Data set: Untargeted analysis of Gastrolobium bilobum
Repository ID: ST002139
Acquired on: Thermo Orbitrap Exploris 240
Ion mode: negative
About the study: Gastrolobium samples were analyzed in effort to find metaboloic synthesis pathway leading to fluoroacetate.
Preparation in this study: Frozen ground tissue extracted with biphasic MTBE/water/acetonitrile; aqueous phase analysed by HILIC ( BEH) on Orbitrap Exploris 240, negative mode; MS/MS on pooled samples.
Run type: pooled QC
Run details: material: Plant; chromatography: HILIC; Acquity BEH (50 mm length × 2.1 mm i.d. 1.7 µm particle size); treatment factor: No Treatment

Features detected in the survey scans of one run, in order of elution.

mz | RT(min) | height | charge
632.7277 | 1.65 | 1.6e5 | -
634.7255 | 1.65 | 9.2e4 | -
759.6685 | 1.65 | 6.7e4 | 1
843.6302 | 1.65 | 6.6e4 | 1
886.6099 | 1.65 | 5.0e4 | -
233.0931 | 1.66 | 9.4e4 | -
300.0491 | 1.66 | 5.0e4 | -
338.0053 | 1.66 | 3.4e4 | -
454.7762 | 1.67 | 9.0e4 | -
538.7377 | 1.67 | 7.5e4 | -
456.7738 | 1.67 | 6.6e4 | -
150.0421 | 1.67 | 3.7e5 | -
286.8536 | 1.67 | 1.9e5 | -
287.0439 | 1.67 | 1.8e5 | -
370.8148 | 1.67 | 1.3e5 | -
371.0053 | 1.67 | 1.0e5 | -
288.8510 | 1.67 | 9.6e4 | -
141.0670 | 1.68 | 2.6e5 | -
372.8123 | 1.68 | 7.3e4 | -
362.7837 | 1.68 | 4.4e4 | -
278.8222 | 1.68 | 4.3e4 | -
444.7477 | 1.68 | 3.1e4 | -
93.0079 | 1.68 | 3.8e5 | -
467.1675 | 1.68 | 1.0e5 | -
158.0459 | 1.68 | 9.1e4 | -
120.9278 | 1.68 | 8.1e4 | -
108.9020 | 1.68 | 6.6e4 | -
174.0772 | 1.68 | 6.3e4 | -
229.1556 | 1.68 | 6.1e4 | -
276.8248 | 1.68 | 5.9e4 | -
177.0439 | 1.68 | 5.2e4 | -
563.1019 | 1.68 | 5.1e4 | -
110.8990 | 1.68 | 4.4e4 | -
469.1118 | 1.69 | 3.0e5 | -
242.0783 | 1.69 | 2.7e5 | 1
288.0838 | 1.69 | 2.6e5 | -
218.0306 | 1.69 | 2.6e5 | -
132.8678 | 1.69 | 2.5e5 | -
327.1298 | 1.69 | 1.7e5 | -
156.0666 | 1.69 | 1.6e5 | -
164.0717 | 1.69 | 1.2e5 | -
278.0550 | 1.69 | 1.1e5 | -
471.1084 | 1.69 | 8.3e4 | -
147.0663 | 1.69 | 7.5e4 | -
547.1280 | 1.69 | 7.4e4 | -
285.1193 | 1.69 | 7.3e4 | -
101.9338 | 1.69 | 7.2e4 | -
271.1063 | 1.69 | 6.9e4 | -
53.2383 | 1.69 | 5.8e4 | -
134.8947 | 1.69 | 5.1e4 | -
242.1035 | 1.69 | 4.8e4 | -
360.7861 | 1.69 | 4.5e4 | -
319.1147 | 1.69 | 3.9e4 | -
202.8923 | 1.69 | 3.7e4 | -
241.0928 | 1.69 | 3.6e4 | -
89.0244 | 1.69 | 4.8e5 | -
143.0462 | 1.69 | 2.7e5 | 1
265.0541 | 1.69 | 1.6e5 | -
254.0670 | 1.69 | 8.0e4 | -
100.0041 | 1.69 | 7.3e4 | -
134.0472 | 1.69 | 7.2e4 | -
167.0657 | 1.69 | 4.9e4 | -
166.0510 | 1.69 | 3.9e4 | -
344.8123 | 1.69 | 3.1e4 | -
315.0512 | 1.69 | 3.1e4 | -
159.0303 | 1.69 | 2.9e4 | -
279.0834 | 1.69 | 4.1e5 | 1
161.0456 | 1.69 | 2.5e5 | 1
347.0708 | 1.69 | 1.5e5 | -
317.1009 | 1.69 | 6.7e4 | -
162.8391 | 1.69 | 5.6e4 | -
146.9219 | 1.69 | 3.3e4 | -
251.0205 | 1.69 | 3.1e4 | -
118.9242 | 1.69 | 2.9e4 | -
296.0735 | 1.70 | 2.0e5 | 1
367.1358 | 1.70 | 9.2e4 | -
173.9262 | 1.70 | 8.4e4 | -
236.0879 | 1.70 | 5.1e4 | -
184.9844 | 1.70 | 4.7e4 | -
98.9392 | 1.70 | 3.8e4 | -
165.0590 | 1.70 | 3.3e4 | -
184.0615 | 1.70 | 3.0e4 | -
414.1800 | 1.70 | 1.0e5 | -
145.9236 | 1.70 | 7.4e4 | -
129.9364 | 1.70 | 6.4e4 | -
476.1870 | 1.70 | 5.3e4 | -
227.0533 | 1.70 | 4.0e4 | -
215.9731 | 1.70 | 3.5e4 | -
171.9468 | 1.70 | 2.9e4 | -
132.8679 | 1.71 | 3.6e5 | -
462.1649 | 1.71 | 2.5e5 | -
446.1910 | 1.71 | 2.0e5 | -
142.0510 | 1.71 | 6.5e4 | -
385.1352 | 1.71 | 1.4e5 | -
239.0666 | 1.71 | 9.6e4 | -
375.1066 | 1.71 | 4.7e4 | -
160.8421 | 1.71 | 4.1e4 | -
236.0565 | 1.71 | 3.0e4 | -
100.9336 | 1.72 | 3.8e5 | -
203.0225 | 1.72 | 3.2e5 | -
249.0954 | 1.72 | 1.7e5 | -
354.8410 | 1.72 | 8.6e4 | -
145.9497 | 1.72 | 4.8e4 | -
339.1298 | 1.72 | 3.4e4 | -
237.0803 | 1.72 | 3.1e4 | -
319.1334 | 1.72 | 2.8e5 | -
365.1390 | 1.72 | 1.5e5 | -
232.1191 | 1.72 | 1.5e5 | -
327.1086 | 1.72 | 9.0e4 | -
165.0225 | 1.72 | 8.9e4 | -
287.9916 | 1.72 | 7.2e4 | -
220.0250 | 1.72 | 6.2e4 | -
206.0493 | 1.72 | 5.5e4 | -
272.8770 | 1.72 | 4.6e4 | -
248.0202 | 1.72 | 4.1e4 | -
293.1760 | 1.72 | 3.1e4 | -
411.1063 | 1.73 | 1.4e5 | 1
375.1298 | 1.73 | 1.4e5 | -
195.0511 | 1.73 | 1.1e5 | -
547.1668 | 1.73 | 7.3e4 | -
489.1227 | 1.73 | 5.9e4 | -
505.0967 | 1.73 | 4.4e4 | -
315.8931 | 1.73 | 4.1e4 | -
181.0176 | 1.73 | 4.0e4 | -
303.1450 | 1.73 | 2.9e4 | -
310.1145 | 1.73 | 3.3e5 | 1
364.8697 | 1.73 | 2.0e5 | -
341.0878 | 1.73 | 1.6e5 | -
553.1566 | 1.73 | 1.6e5 | -
300.0856 | 1.73 | 1.1e5 | -
448.8313 | 1.73 | 9.3e4 | -
270.8797 | 1.73 | 8.9e4 | -
175.0248 | 1.73 | 6.8e4 | -
323.1186 | 1.73 | 5.6e4 | -
438.8026 | 1.73 | 5.5e4 | -
358.8512 | 1.73 | 4.5e4 | -
302.0828 | 1.73 | 3.9e4 | -
450.8296 | 1.73 | 3.4e4 | -
440.8001 | 1.73 | 3.2e4 | -
142.9290 | 1.73 | 3.1e4 | -
142.9986 | 1.73 | 6.4e4 | -
356.8387 | 1.73 | 5.4e4 | -
366.8681 | 1.73 | 3.8e4 | -
532.7929 | 1.73 | 3.8e4 | -
516.8186 | 1.73 | 3.1e4 | -
233.0966 | 1.74 | 3.7e5 | -
280.9084 | 1.74 | 2.8e5 | 1
196.9470 | 1.74 | 1.4e5 | -
185.0222 | 1.74 | 7.8e4 | -
422.8285 | 1.74 | 4.2e4 | -
274.8900 | 1.74 | 4.0e4 | -
100.9337 | 1.74 | 3.7e5 | -
371.0984 | 1.74 | 1.5e5 | -
338.8671 | 1.74 | 6.5e4 | -
87.0200 | 1.74 | 4.7e4 | -
93.0079 | 1.75 | 4.0e5 | -
348.8959 | 1.75 | 1.5e5 | -
265.0540 | 1.75 | 1.3e5 | -
432.8572 | 1.75 | 7.6e4 | -
57.9757 | 1.75 | 7.4e4 | -
210.9831 | 1.75 | 7.0e4 | -
426.8388 | 1.75 | 4.9e4 | -
170.8709 | 1.75 | 4.8e4 | -
275.0411 | 1.75 | 2.9e4 | -
120.0316 | 1.75 | 2.9e4 | -
160.0616 | 1.75 | 3.6e5 | 1
194.9058 | 1.75 | 1.1e5 | -
241.0930 | 1.75 | 3.3e4 | -
208.9346 | 1.76 | 2.1e5 | -
208.9858 | 1.76 | 1.6e5 | -
116.9286 | 1.76 | 1.6e5 | -
163.0612 | 1.76 | 1.1e5 | -
235.0726 | 1.76 | 9.5e4 | -
305.1544 | 1.76 | 5.2e4 | -
119.9470 | 1.76 | 4.5e4 | -
214.0569 | 1.76 | 4.0e4 | -
250.9816 | 1.76 | 3.8e4 | -
340.8645 | 1.76 | 3.7e4 | -
226.0124 | 1.76 | 3.4e4 | -
162.9869 | 1.76 | 3.2e4 | -
100.9336 | 1.76 | 3.3e5 | -
210.9313 | 1.76 | 1.2e5 | -
328.0899 | 1.76 | 1.1e5 | -
287.1011 | 1.76 | 1.0e5 | -
418.0595 | 1.76 | 8.4e4 | -
172.0615 | 1.76 | 7.2e4 | -
182.9845 | 1.76 | 6.4e4 | -
450.0076 | 1.76 | 4.8e4 | -
242.9998 | 1.76 | 3.8e4 | -
145.0143 | 1.76 | 3.5e4 | -
193.0353 | 1.76 | 3.4e4 | -
350.0720 | 1.77 | 2.3e5 | -
366.0458 | 1.77 | 1.7e5 | -
434.0332 | 1.77 | 1.2e5 | -
318.0613 | 1.77 | 1.0e5 | -
329.0878 | 1.77 | 1.0e5 | -
254.9057 | 1.77 | 6.8e4 | -
145.0871 | 1.77 | 5.8e4 | -
221.0666 | 1.77 | 4.2e4 | -
187.0976 | 1.77 | 1.8e5 | -
